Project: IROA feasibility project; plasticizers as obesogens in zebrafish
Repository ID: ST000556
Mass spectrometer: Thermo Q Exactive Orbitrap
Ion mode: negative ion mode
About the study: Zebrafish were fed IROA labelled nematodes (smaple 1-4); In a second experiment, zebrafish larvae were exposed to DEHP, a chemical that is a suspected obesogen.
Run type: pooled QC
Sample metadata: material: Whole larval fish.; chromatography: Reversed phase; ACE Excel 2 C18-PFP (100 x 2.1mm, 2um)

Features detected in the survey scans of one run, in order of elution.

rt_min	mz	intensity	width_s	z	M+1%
6.95	78.958	1.7e4	46	-	-
6.96	89.075	3.5e4	2	-	-
6.96	135.031	1.2e4	3	-	-
6.97	88.899	3.0e4	2	-	-
6.98	284.918	1.3e4	6	-	-
6.99	259.876	1.3e4	3	-	-
7.00	95.025	4.6e4	8	-	-
7.01	89.024	3.0e4	22	-	-
7.01	90.981	1.1e4	5	-	-
7.01	97.040	4.9e4	59	-	-
7.02	92.007	6.7e4	4	-	-
7.02	111.020	8.6e4	96	-	-
7.02	124.028	2.9e4	83	1	13
7.02	92.025	9.7e4	24	-	-
7.04	127.996	1.3e4	3	-	-
7.05	145.051	7.3e4	19	1	8
7.05	96.009	4.4e4	6	-	-
7.05	82.029	2.5e4	66	-	-
7.06	258.916	1.3e4	8	-	-
7.07	137.036	6.8e4	87	-	-
7.07	92.007	6.6e4	3	-	-
7.07	86.007	1.2e4	15	-	-
7.07	100.040	2.1e4	30	-	-
7.09	238.878	1.2e4	1	-	-
7.09	129.056	1.1e4	11	-	-
7.09	494.067	1.0e4	2	-	-
7.09	495.063	3.7e4	2	1	21
7.09	128.010	1.2e4	4	-	-
7.09	92.007	6.5e4	7	-	-
7.09	91.026	1.2e4	53	-	-
7.10	89.075	2.8e4	5	-	-
7.10	88.899	2.4e4	4	-	-
7.10	112.040	1.2e4	14	-	-
7.11	107.025	7.2e4	89	-	-
7.11	108.020	6.2e4	76	-	-
7.11	95.025	4.5e4	23	-	-
7.11	199.007	1.8e4	9	-	-
7.11	185.045	1.3e4	1	-	-
7.11	90.009	1.1e4	4	-	-
7.13	146.036	1.3e4	8	-	-
7.13	88.965	3.2e4	7	-	-
7.13	198.894	1.3e4	5	-	-
7.13	221.068	1.2e4	6	-	-
7.14	89.024	3.0e4	36	-	-
7.15	238.931	1.1e4	2	-	-
7.16	96.009	4.0e4	29	-	-
7.16	237.063	1.1e4	5	-	-
7.16	372.902	1.2e4	13	-	-
7.18	495.063	4.1e4	2	1	19
7.18	181.992	1.2e4	1	-	-
7.18	120.020	1.6e4	51	-	-
7.18	89.010	2.5e4	5	-	-
7.20	92.007	6.0e4	2	-	-
7.20	89.075	2.3e4	2	-	-
7.20	378.919	1.8e4	30	-	-
7.20	98.036	1.6e4	41	-	-
7.21	88.899	1.9e4	1	-	-
7.22	184.036	1.4e4	3	-	-
7.22	130.966	1.2e4	7	-	-
7.23	231.932	1.5e4	18	-	-
7.26	92.007	6.7e4	5	-	-
7.26	90.980	1.2e4	32	-	-
7.26	226.928	1.5e4	40	-	-
7.27	89.010	2.4e4	8	-	-
7.27	385.019	4.1e4	2	-	-
7.27	353.007	2.7e4	2	-	-
7.27	154.998	1.1e4	1	-	-
7.28	407.025	6.1e4	2	-	-
7.28	379.003	3.8e4	2	-	-
7.28	191.020	2.9e4	2	-	-
7.28	446.988	1.9e4	2	-	-
7.28	613.086	1.6e4	1	-	-
7.28	89.075	1.5e4	2	-	-
7.28	317.030	1.4e4	2	-	-
7.28	256.962	1.3e4	2	-	-
7.28	167.046	1.1e4	3	-	-
7.28	101.024	1.1e4	3	-	-
7.28	91.030	2.3e4	59	-	-
7.29	80.025	1.1e4	25	-	-
7.29	138.067	1.0e4	13	-	-
7.30	93.007	3.0e4	76	-	-
7.30	176.952	1.6e4	15	-	-
7.31	92.007	6.4e4	2	-	-
7.31	88.899	1.3e4	1	-	-
7.31	189.984	1.5e4	3	-	-
7.32	112.989	2.6e4	18	-	-
7.32	316.947	1.3e4	4	-	-
7.33	217.962	1.3e4	21	-	-
7.34	89.075	1.4e4	2	-	-
7.34	164.957	4.3e4	81	-	-
7.34	112.999	4.3e4	9	-	-
7.34	187.062	1.2e4	5	-	-
7.34	237.063	1.0e4	4	-	-
7.35	613.084	5.6e4	1	1	23
7.35	353.006	4.9e4	2	-	-
7.35	446.989	3.5e4	2	-	-
7.35	119.025	2.9e4	48	-	-
7.35	164.836	2.0e4	2	-	-
7.35	355.005	1.6e4	2	-	-
7.35	629.055	1.6e4	1	-	-
